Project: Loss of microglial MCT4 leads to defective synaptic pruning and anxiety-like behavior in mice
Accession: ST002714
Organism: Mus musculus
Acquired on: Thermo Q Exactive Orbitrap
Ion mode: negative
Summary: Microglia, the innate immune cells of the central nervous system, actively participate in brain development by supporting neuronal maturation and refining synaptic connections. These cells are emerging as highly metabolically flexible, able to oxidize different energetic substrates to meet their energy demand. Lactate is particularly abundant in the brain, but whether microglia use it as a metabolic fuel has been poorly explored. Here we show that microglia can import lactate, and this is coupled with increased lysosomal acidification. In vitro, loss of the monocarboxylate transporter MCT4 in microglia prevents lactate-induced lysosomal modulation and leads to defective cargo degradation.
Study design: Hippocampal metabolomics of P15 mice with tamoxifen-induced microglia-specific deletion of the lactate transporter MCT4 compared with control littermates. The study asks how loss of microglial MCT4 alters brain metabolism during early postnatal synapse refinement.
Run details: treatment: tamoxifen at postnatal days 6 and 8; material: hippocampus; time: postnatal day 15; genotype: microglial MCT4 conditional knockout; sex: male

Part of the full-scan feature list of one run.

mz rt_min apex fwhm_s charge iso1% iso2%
767.244 0.66 1.1e5 1 - - -
898.314 0.66 1.1e5 1 - - -
166.028 0.66 1.1e5 1 - - -
88.039 0.67 2.1e7 2 1 3 -
130.061 0.67 1.3e7 2 1 4 -
79.956 0.67 7.6e5 2 - - -
386.146 0.67 6.9e5 1 1 9 -
261.131 0.67 6.4e5 1 - - -
255.076 0.67 4.6e5 2 1 6 -
392.201 0.67 2.5e5 2 - - -
779.354 0.67 2.4e5 1 - - -
112.050 0.67 2.3e5 2 - - -
648.284 0.67 1.6e5 1 - - -
517.215 0.67 1.6e5 2 - - -
131.058 0.67 1.5e5 1 - - -
283.113 0.68 1.1e5 2 - - -
114.055 0.68 7.4e5 1 - - -
277.058 0.68 2.0e5 2 - - -
163.060 0.68 1.4e5 2 - - -
223.082 0.68 1.4e5 1 - - -
225.099 0.69 2.1e5 2 1 10 -
71.012 0.69 1.2e6 1 1 4 -
151.025 0.69 6.0e5 1 - - -
147.029 0.69 3.1e5 4 1 6 -
209.029 0.69 1.2e5 5 - - -
239.114 0.69 1.2e5 2 - - -
135.030 0.70 4.5e6 2 1 5 -
267.073 0.70 3.7e6 2 1 11 1
129.018 0.70 3.1e6 2 1 5 1
99.007 0.70 2.7e6 1 1 4 -
173.008 0.70 2.6e6 1 1 7 -
111.007 0.70 1.9e6 1 1 5 -
243.062 0.70 1.5e6 1 1 11 1
180.065 0.70 1.5e6 2 - - -
112.987 0.70 1.5e6 2 1 4 -
142.997 0.70 1.4e6 2 1 6 -
226.996 0.70 1.2e6 2 - - -
316.034 0.70 1.1e6 1 1 9 -
116.070 0.70 9.0e5 1 1 5 -
85.028 0.70 6.3e5 1 - - -
148.042 0.70 5.6e5 2 - - -
304.078 0.70 5.2e5 1 1 10 -
145.013 0.70 4.8e5 2 - - -
233.030 0.70 4.8e5 2 - - -
111.018 0.70 4.5e5 2 1 4 -
228.993 0.70 3.7e5 2 - - -
242.078 0.70 3.6e5 1 1 11 -
83.012 0.70 3.6e5 1 - - -
121.028 0.70 3.3e5 1 1 7 -
270.986 0.70 2.4e5 3 - - -
219.014 0.70 2.2e5 2 1 5 -
322.089 0.70 2.0e5 1 - - -
383.046 0.70 1.9e5 1 - - -
101.023 0.70 1.6e5 3 - - -
368.076 0.70 1.4e5 1 - - -
337.088 0.70 1.4e5 1 - - -
237.025 0.70 1.3e5 1 - - -
73.028 0.70 1.1e5 2 - - -
303.083 0.70 1.1e5 1 - - -
71.012 0.71 1.3e6 2 1 4 -
130.086 0.71 9.7e5 3 1 6 -
205.034 0.71 2.2e5 3 1 8 -
94.979 0.73 8.5e5 3 - - -
140.010 0.73 8.3e5 4 - - -
134.893 0.73 2.5e5 3 - - -
78.957 0.73 4.6e5 3 - - -
202.986 0.73 1.8e5 4 1 6 -
174.991 0.73 1.6e5 4 - - -
90.970 0.73 1.1e5 2 - - -
132.980 0.73 1.1e5 3 - - -
141.015 0.74 6.0e5 3 - - -
152.043 0.74 1.1e5 4 - - -
162.959 0.75 1.6e5 2 - - -
100.984 0.75 1.4e5 3 - - -
145.097 0.76 6.1e5 5 1 6 -
190.954 0.76 1.5e5 2 - - -
206.928 0.76 1.4e5 1 - - -
232.965 0.76 1.4e5 2 - - -
234.923 0.76 1.2e5 2 - - -
176.983 0.76 1.1e5 2 - - -
156.990 0.77 2.2e6 1 - - -
99.005 0.77 8.4e5 5 - - -
84.989 0.77 4.2e5 2 - - -
113.021 0.77 2.0e5 3 - - -
166.993 0.77 1.8e5 3 - - -
248.939 0.77 1.5e5 2 - - -
219.014 0.77 1.3e5 2 - - -
128.979 0.77 1.1e5 2 - - -
112.984 0.77 1.3e6 4 - - -
181.008 0.77 2.9e5 4 - - -
196.982 0.77 1.6e5 5 - - -
262.955 0.77 1.6e5 3 - - -
278.929 0.77 1.1e5 6 - - -
278.986 0.78 1.4e5 4 1 7 8
360.989 0.78 1.1e5 4 - - -
362.948 0.78 1.1e5 5 - - -
141.015 0.80 1.9e7 3 1 4 1
127.000 0.80 6.3e6 5 1 3 -
223.019 0.80 1.0e6 3 1 6 2
320.997 0.80 9.9e5 3 1 8 5
306.981 0.80 5.1e5 3 1 7 7
305.023 0.80 4.4e5 3 1 7 -
404.958 0.80 4.0e5 3 1 9 13
403.000 0.80 3.9e5 3 1 12 6
209.004 0.80 3.8e5 4 1 5 -
388.984 0.80 2.4e5 3 1 9 9
500.977 0.80 2.3e5 3 1 13 13
291.007 0.80 2.3e5 4 1 9 -
486.961 0.80 1.9e5 3 1 12 13
376.963 0.80 1.7e5 4 1 10 15
308.939 0.80 1.5e5 4 - - -
390.942 0.80 1.5e5 3 1 7 -
292.965 0.80 1.3e5 4 - - -
584.938 0.80 1.3e5 2 1 17 23
227.101 0.80 1.1e5 4 - - -
387.026 0.80 1.1e5 3 - - -
336.971 0.81 9.8e5 3 1 8 13
238.993 0.81 9.2e5 3 1 6 7
418.974 0.81 6.6e5 3 1 9 13
224.978 0.81 3.8e5 4 1 6 7
516.950 0.81 2.8e5 3 1 15 22
502.935 0.81 2.1e5 3 1 13 20
598.954 0.81 1.4e5 3 1 12 20
614.928 0.81 1.3e5 3 1 16 28
600.912 0.81 1.2e5 3 - - -
434.947 0.81 5.5e5 3 1 11 20
156.990 0.82 1.0e7 4 1 4 8
352.945 0.82 5.4e5 3 1 7 22
322.955 0.82 4.8e5 4 - - -
254.967 0.82 3.7e5 3 1 6 11
420.932 0.82 3.4e5 3 1 10 20
338.929 0.82 2.8e5 3 1 7 24
532.924 0.82 2.2e5 3 - - -
450.921 0.82 2.1e5 2 1 11 23
518.909 0.82 1.6e5 3 1 12 27
240.952 0.82 1.6e5 4 - - -
392.937 0.82 1.5e5 4 1 9 23
294.960 0.82 1.5e5 5 - - -
436.906 0.82 1.3e5 3 1 9 31
406.916 0.82 1.3e5 3 - - -
142.974 0.82 3.1e6 4 1 3 7
114.979 0.83 3.7e5 7 - - -
158.969 0.83 2.2e5 6 - - -
180.066 0.83 1.2e5 4 1 9 -
128.958 0.84 9.3e5 5 1 2 7
135.030 0.84 3.9e5 4 1 5 -
144.953 0.84 1.9e5 4 - - -
173.103 0.84 1.2e5 6 - - -
264.913 0.84 1.1e5 3 - - -
130.086 0.85 4.1e5 5 1 6 -
83.023 0.87 5.4e5 9 - - -
100.963 0.87 2.5e5 5 - - -
84.989 0.87 1.8e5 11 - - -
116.958 0.87 1.3e5 8 - - -
243.062 0.88 1.2e5 5 1 9 -
94.979 0.93 7.3e5 6 - - -
267.073 0.96 9.5e5 3 1 10 -
83.023 0.98 7.3e5 6 - - -
94.979 1.00 8.3e5 5 - - -
116.927 1.00 8.0e5 10 - - -
164.070 1.01 1.3e5 2 - - -
116.927 1.04 8.5e5 3 - - -
109.039 1.04 1.5e5 55 - - -
116.927 1.09 8.9e5 3 - - -
94.979 1.10 9.1e5 5 - - -
83.023 1.10 7.2e5 17 1 3 -
68.013 1.10 2.1e5 54 - - -
90.970 1.10 1.3e5 44 - - -
98.023 1.10 1.1e5 54 1 5 -
86.023 1.10 1.1e5 57 - - -
132.981 1.11 1.4e5 34 - - -
134.893 1.12 1.4e5 33 - - -
194.905 1.13 1.4e5 35 - - -
115.050 1.14 1.2e5 47 - - -
146.960 1.16 2.0e5 28 - - -
164.070 1.17 4.4e5 11 1 10 -
103.013 1.17 1.1e5 55 - - -
164.070 1.21 4.2e5 3 - - -
116.927 1.23 8.5e5 12 - - -
94.979 1.23 8.4e5 10 - - -
155.000 1.23 2.0e5 10 - - -
83.024 1.36 5.4e5 3 - - -
94.979 1.38 7.8e5 3 - - -
94.979 1.42 7.9e5 2 - - -
155.000 1.43 2.1e5 30 - - -
132.981 1.49 1.4e5 8 - - -
94.979 1.55 7.3e5 13 - - -
174.991 1.59 2.6e5 52 1 4 -
74.023 1.59 1.1e5 11 - - -
83.023 1.61 5.7e5 8 - - -
160.976 1.62 3.8e5 50 1 4 1
118.965 1.62 1.4e5 48 - - -
187.009 1.62 1.4e5 26 - - -
146.960 1.68 3.1e5 21 1 2 -
134.046 1.70 2.7e5 2 - - -
203.082 1.71 1.3e6 2 1 12 -
174.955 1.71 6.0e5 12 1 3 -
106.040 1.71 2.3e5 5 1 5 -
213.963 1.72 6.4e5 2 - - -
115.075 1.72 5.1e5 2 1 6 -
168.988 1.73 5.1e5 2 - - -
212.978 1.73 2.7e5 2 - - -
213.015 1.73 1.5e5 2 - - -
149.060 1.73 2.8e5 2 - - -
171.102 1.73 2.1e5 2 1 8 -
248.080 1.75 1.1e6 2 2 26 -
112.984 1.77 4.1e5 10 1 2 -
127.000 1.77 4.8e5 14 - - -
121.028 1.77 2.6e5 3 - - -
117.927 1.77 1.9e5 10 - - -
426.967 1.79 7.3e5 1 1 8 -
239.077 1.79 1.5e7 6 - - -
299.098 1.79 5.0e6 5 1 12 6
285.083 1.79 4.8e6 5 1 9 6
240.077 1.79 1.4e6 5 1 15 4
116.927 1.79 1.2e6 11 - - -
299.044 1.79 1.2e6 3 - - -
241.074 1.79 9.7e5 6 1 6 2
161.099 1.79 7.2e5 7 1 7 4
221.067 1.79 6.1e5 6 - - -
275.054 1.79 5.9e5 4 1 4 37
300.043 1.79 1.6e5 3 1 11 8
301.041 1.79 1.4e5 3 1 9 -
302.073 1.79 1.4e5 5 1 9 -
443.141 1.80 3.3e5 4 1 25 13
377.021 1.80 1.3e5 4 1 21 16
242.176 1.81 1.8e5 2 - - -
121.028 1.81 5.6e5 3 1 7 -
217.002 1.83 2.3e6 4 1 6 1
202.987 1.83 1.6e6 4 1 5 1
188.971 1.83 9.5e5 18 1 5 -
342.000 1.83 2.0e5 5 - - -
356.016 1.83 2.0e5 3 - - -
201.025 1.83 1.8e5 4 - - -
355.018 1.83 1.8e5 4 - - -
341.002 1.83 1.4e5 5 - - -
129.091 1.84 1.5e5 5 1 8 -
160.938 1.84 1.2e5 4 - - -
234.975 1.84 1.6e6 5 1 6 38
235.973 1.84 1.6e6 4 1 6 2
177.967 1.84 5.3e5 4 1 4 -
221.957 1.84 4.7e5 4 1 6 -
220.960 1.84 3.9e5 4 1 6 36
338.060 1.84 1.9e5 6 1 13 -
222.120 1.84 1.5e5 12 - - -
163.951 1.84 1.4e5 4 - - -
206.944 1.84 1.1e5 6 - - -
176.949 1.84 1.1e5 4 - - -
324.044 1.84 1.1e5 4 1 10 -
222.124 1.85 6.3e5 11 - - -
165.040 1.85 2.6e5 2 - - -
207.942 1.85 1.6e5 6 - - -
265.148 1.86 1.7e6 2 1 14 4
297.153 1.86 1.3e6 2 1 17 5
619.288 1.86 1.2e5 2 1 29 -
568.267 1.86 1.1e5 2 1 35 -
144.044 1.87 1.1e5 2 - - -
311.168 1.89 3.1e6 2 1 18 4
221.121 1.89 8.8e6 11 - - -
207.105 1.89 1.5e6 11 - - -
223.118 1.89 3.0e5 11 - - -
309.174 1.89 2.7e5 2 1 13 -
123.901 1.89 1.9e5 9 - - -
283.104 1.89 1.5e5 11 1 7 -
237.098 1.90 2.5e5 10 1 5 -
353.199 1.90 1.4e5 2 1 14 -
297.119 1.90 1.1e5 11 1 9 -
325.184 1.91 3.3e6 2 1 20 4
293.177 1.91 1.1e6 2 1 12 -
339.199 1.92 2.2e6 2 1 20 4
840.576 1.92 1.9e5 11 - - -
295.086 1.92 1.0e5 6 - - -
826.560 1.92 1.0e5 10 1 52 13
351.203 1.96 3.7e5 11 1 18 -
143.106 1.96 3.0e5 3 1 9 -
365.164 1.96 2.2e5 13 1 19 -
158.060 1.96 2.0e5 2 1 10 -
916.470 1.96 1.3e5 2 2 97 -
453.271 1.96 1.1e5 35 1 31 -
239.059 2.02 3.3e5 2 - - -
223.028 2.02 1.4e5 2 - - -
865.502 2.04 1.2e5 2 1 50 14
157.122 2.07 2.9e5 2 1 9 -
106.040 2.08 4.7e5 4 - - -
106.040 2.10 6.9e5 3 - - -
171.138 2.14 2.6e5 2 - - -
131.035 2.19 1.8e5 15 - - -
122.035 2.19 1.3e5 12 1 5 -
120.019 2.19 1.2e5 12 - - -
145.051 2.20 1.2e5 16 - - -
147.030 2.21 1.2e5 12 1 8 -
467.286 2.26 3.0e5 40 - - -
106.040 2.26 1.4e6 5 - - -
108.019 2.26 1.1e5 4 - - -
83.023 2.27 2.7e5 17 - - -
90.008 2.27 1.8e5 10 - - -
92.024 2.27 1.6e5 16 1 4 -
107.035 2.27 1.5e5 16 1 4 -
365.218 2.28 6.0e5 22 1 19 6
305.197 2.28 3.6e5 22 1 12 1
205.159 2.29 7.8e5 2 - - -
199.169 2.32 4.4e5 2 1 12 -
106.039 2.32 1.6e6 5 1 5 -
327.233 2.46 2.5e6 1 1 24 3
885.549 2.49 2.1e5 4 1 53 16
389.309 2.53 7.0e6 76 1 29 3
375.293 2.53 1.3e6 73 1 24 -
116.927 2.53 8.0e5 14 - - -
443.242 2.53 1.7e5 21 1 26 -
746.513 2.53 1.1e5 26 - - -
106.040 2.55 1.1e6 4 - - -
90.008 2.55 1.4e5 4 - - -
303.232 2.56 6.6e6 2 1 22 2
227.201 2.56 8.3e5 2 1 15 -
633.528 2.56 2.2e5 2 1 48 12
131.035 2.57 1.7e5 3 - - -
83.023 2.59 1.6e5 4 - - -
253.217 2.63 8.5e5 4 1 17 1
134.893 2.63 4.8e5 10 - - -
136.890 2.63 1.5e5 7 - - -
279.233 2.66 1.0e6 2 1 19 2
106.040 2.66 9.6e5 3 - - -
329.248 2.66 1.8e5 2 1 22 -
241.217 2.68 1.3e5 2 1 16 -
241.217 2.73 2.5e5 3 1 17 -
305.248 2.74 3.5e5 2 1 20 -
83.023 2.78 2.5e5 10 - - -
305.248 2.82 1.7e5 2 1 20 -
106.040 2.84 1.1e6 10 - - -
331.264 2.84 2.5e5 2 1 22 -
93.008 2.86 1.2e5 2 - - -
106.039 2.93 1.8e6 5 - - -
255.232 2.94 1.0e7 2 1 17 1
585.527 2.94 6.5e5 2 1 43 8
351.220 2.94 1.9e5 2 1 16 -
281.248 2.98 5.1e6 2 1 20 2
106.039 2.98 3.6e6 3 - - -
83.023 2.98 6.7e5 2 - - -
92.024 2.98 3.7e5 2 - - -
90.008 2.98 3.7e5 2 1 4 -
611.543 2.98 3.0e5 2 1 43 12
93.008 2.98 2.0e5 2 - - -
108.019 2.98 1.9e5 2 - - -
91.029 2.98 1.8e5 2 - - -
116.024 2.98 1.7e5 2 - - -
122.035 2.98 1.6e5 3 - - -
147.030 2.98 1.6e5 4 - - -
120.019 2.98 1.5e5 3 - - -
99.018 2.98 1.4e5 2 - - -
117.019 2.98 1.2e5 2 - - -
104.024 2.98 1.2e5 2 - - -
69.008 2.98 1.1e5 2 - - -
124.014 2.99 1.2e5 4 - - -
307.264 3.04 1.6e5 2 1 22 -
391.305 3.04 1.5e5 70 - - -
116.927 3.09 1.5e6 13 - - -
366.268 3.09 1.7e5 53 - - -
116.927 3.16 1.6e6 5 - - -
269.248 3.19 1.1e5 2 1 20 -
106.039 3.19 4.3e6 3 - - -
92.024 3.20 3.3e5 6 - - -
91.029 3.20 1.7e5 19 - - -
118.040 3.20 1.3e5 38 - - -
109.039 3.20 1.2e5 23 1 5 -
117.019 3.26 1.3e5 13 - - -
65.013 3.26 1.1e5 19 - - -
367.261 3.27 2.7e5 53 - - -
106.039 3.34 3.9e6 2 - - -
365.264 3.35 7.6e5 53 - - -
83.023 3.35 6.6e5 16 1 4 -
106.039 3.36 4.5e6 2 - - -
90.008 3.36 4.2e5 9 1 4 2
92.024 3.36 4.1e5 13 - - -
108.019 3.36 2.3e5 9 1 4 -
93.008 3.36 2.3e5 5 - - -
99.018 3.36 1.9e5 9 - - -
116.024 3.36 1.7e5 13 1 6 -
104.024 3.36 1.2e5 13 - - -
116.927 3.43 1.7e6 20 - - -
106.039 3.44 3.7e6 8 - - -
265.148 3.44 1.1e5 36 1 14 -
283.264 3.49 3.0e6 3 1 19 2
613.559 3.49 1.5e5 3 1 39 11
106.039 3.58 4.0e6 4 - - -
106.039 3.63 4.4e6 6 1 6 -
83.023 3.63 6.1e5 18 - - -
107.035 3.63 4.6e5 38 1 5 -
131.035 3.63 3.8e5 35 1 6 5
145.051 3.63 2.8e5 36 1 7 -
130.040 3.63 2.4e5 36 1 6 10
133.051 3.63 2.1e5 38 - - -
147.030 3.63 1.9e5 36 - - -
120.019 3.63 1.9e5 36 - - -
122.034 3.63 1.8e5 14 - - -
120.055 3.63 1.8e5 36 - - -
132.055 3.63 1.6e5 36 - - -
157.051 3.63 1.4e5 36 1 9 -
121.050 3.63 1.3e5 36 1 5 -
124.014 3.63 1.2e5 14 - - -
134.035 3.63 1.1e5 38 - - -
